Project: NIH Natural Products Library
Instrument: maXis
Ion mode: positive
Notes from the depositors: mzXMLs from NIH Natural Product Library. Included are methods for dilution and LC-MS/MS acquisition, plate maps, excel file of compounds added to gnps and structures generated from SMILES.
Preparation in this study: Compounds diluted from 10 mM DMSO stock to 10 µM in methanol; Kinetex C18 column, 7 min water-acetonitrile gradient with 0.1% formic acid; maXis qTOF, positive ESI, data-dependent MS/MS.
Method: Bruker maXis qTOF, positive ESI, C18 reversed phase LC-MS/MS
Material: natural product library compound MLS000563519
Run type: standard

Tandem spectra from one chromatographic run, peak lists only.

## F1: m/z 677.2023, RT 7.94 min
642.920 100
537.383 95
642.423 80
613.356 50
643.416 50
617.406 47
505.284 42
537.414 42
565.305 40
539.382 38
562.349 36
135.049 34
331.220 33
596.888 33
193.054 32
305.163 32
371.160 32
629.387 31
270.989 30
207.088 30
247.932 30
255.119 30
173.065 29
205.088 29
563.364 29
249.114 28
506.296 28
555.357 28

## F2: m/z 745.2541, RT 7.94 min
379.223 100
685.472 99
277.154 54
686.482 49
332.220 47
249.159 46
295.158 44
663.500 43
491.345 38
603.458 38
314.986 35
236.139 34
242.121 34
274.140 34
288.094 34
573.328 34
688.476 34
173.070 32
194.120 32
665.496 32
513.314 31
278.129 30
492.349 30
613.372 30
708.343 30
233.117 29
412.231 29
683.556 29

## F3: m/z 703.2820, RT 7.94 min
591.376 100
699.809 96
161.116 84
226.948 81
667.521 81
621.405 72
330.250 71
480.275 71
524.026 71
617.403 66
654.910 66
670.398 66
184.880 65
532.337 65
595.998 65
620.393 65
269.866 63
305.873 63
620.923 63
642.436 63
673.437 63
158.966 62
438.944 62
479.257 62
115.079 60
145.104 60
643.607 60
477.323 59

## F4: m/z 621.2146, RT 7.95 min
246.147 100
619.433 98
618.386 81
242.954 76
174.066 72
240.954 66
144.087 61
391.273 60
195.064 59
320.141 59
577.336 57
136.080 55
146.096 53
243.107 53
233.111 51
537.414 50
618.355 49
251.123 48
232.134 47
250.174 47
157.135 46
335.187 46
387.131 46
231.122 45
244.173 45
281.134 44
552.420 44
241.958 43

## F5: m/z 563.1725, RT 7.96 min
179.070 100
560.389 94
151.074 67
133.065 53
561.386 52
197.081 44
503.330 43
448.264 39
336.143 30
391.208 25
180.077 22
105.072 20
236.127 19
449.265 19
451.232 18
150.127 18
198.085 17
239.089 17
109.066 14
392.221 14
122.109 13
208.134 13
153.088 13
121.063 12
137.091 12
181.082 12
181.122 12
279.087 12

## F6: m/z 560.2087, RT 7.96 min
558.372 100
446.249 37
179.069 29
448.262 27
451.230 21
447.252 20
503.327 19
197.079 18
181.122 14
502.308 14
236.128 13
151.075 13
391.209 11
239.091 11
208.136 9
279.083 8
500.369 7
161.066 7
334.125 6
387.236 6
477.301 6
133.062 6
234.110 6
388.242 6
198.081 6
216.102 5
237.133 5
274.104 5

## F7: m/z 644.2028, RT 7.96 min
584.392 100
262.144 72
586.405 71
477.316 69
642.418 64
585.390 54
234.148 54
260.133 50
223.095 41
478.319 41
474.282 40
280.150 37
587.410 36
216.137 35
472.268 34
641.430 34
257.138 33
232.132 33
189.129 30
147.074 29
217.140 26
414.262 25
205.084 25
274.143 23
172.115 22
153.054 22
188.144 22
365.190 22

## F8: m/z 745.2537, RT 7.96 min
686.473 100
685.472 89
491.349 57
277.147 44
399.227 42
663.494 41
551.365 31
249.156 23
379.221 22
492.359 21
529.361 21
513.329 20
664.503 20
337.166 20
573.336 20
477.321 19
159.084 18
234.139 18
262.160 18
389.205 18
687.488 17
300.208 17
153.060 16
469.336 16
578.620 16
141.938 16
293.170 16
165.137 16

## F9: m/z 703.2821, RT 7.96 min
591.384 100
620.909 43
479.263 39
592.381 24
622.410 22
451.818 21
326.129 20
593.384 20
171.073 20
195.059 20
153.052 19
480.267 19
618.403 19
499.236 17
173.148 17
696.737 17
173.078 17
377.727 16
455.238 16
363.175 16
519.318 16
249.166 15
461.241 15
591.202 15
699.470 15
360.907 15
632.404 15
367.203 14

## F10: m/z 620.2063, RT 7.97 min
618.422 100
577.341 56
335.194 54
618.465 54
409.146 45
198.998 40
274.140 37
560.406 36
429.290 35
168.937 35
172.097 35
280.147 34
442.290 34
618.386 34
611.151 33
618.692 33
289.193 33
460.882 33
576.377 31
617.471 31
618.504 31
228.912 31
477.319 31
617.391 31
205.128 30
274.199 30
373.150 30
228.166 29

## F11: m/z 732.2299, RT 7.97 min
730.450 100
728.506 68
672.440 64
306.166 63
728.994 62
346.163 60
260.161 57
242.150 52
670.422 50
558.309 48
289.156 47
477.320 43
261.144 39
613.420 39
346.777 37
391.273 37
288.154 34
560.320 34
500.288 34
498.283 33
646.425 31
612.413 30
126.080 30
280.094 30
258.141 29
448.195 29
145.068 29
331.175 29

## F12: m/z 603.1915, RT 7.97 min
537.389 100
493.264 70
599.901 58
215.108 57
549.225 55
347.323 54
247.909 53
330.239 53
197.003 51
272.104 51
179.022 50
285.045 50
599.389 50
417.273 49
316.036 48
283.099 47
159.119 45
249.077 44
264.188 44
205.114 43
301.157 42
431.234 42
483.368 42
184.893 41
247.102 41
413.214 41
446.276 41
233.150 40
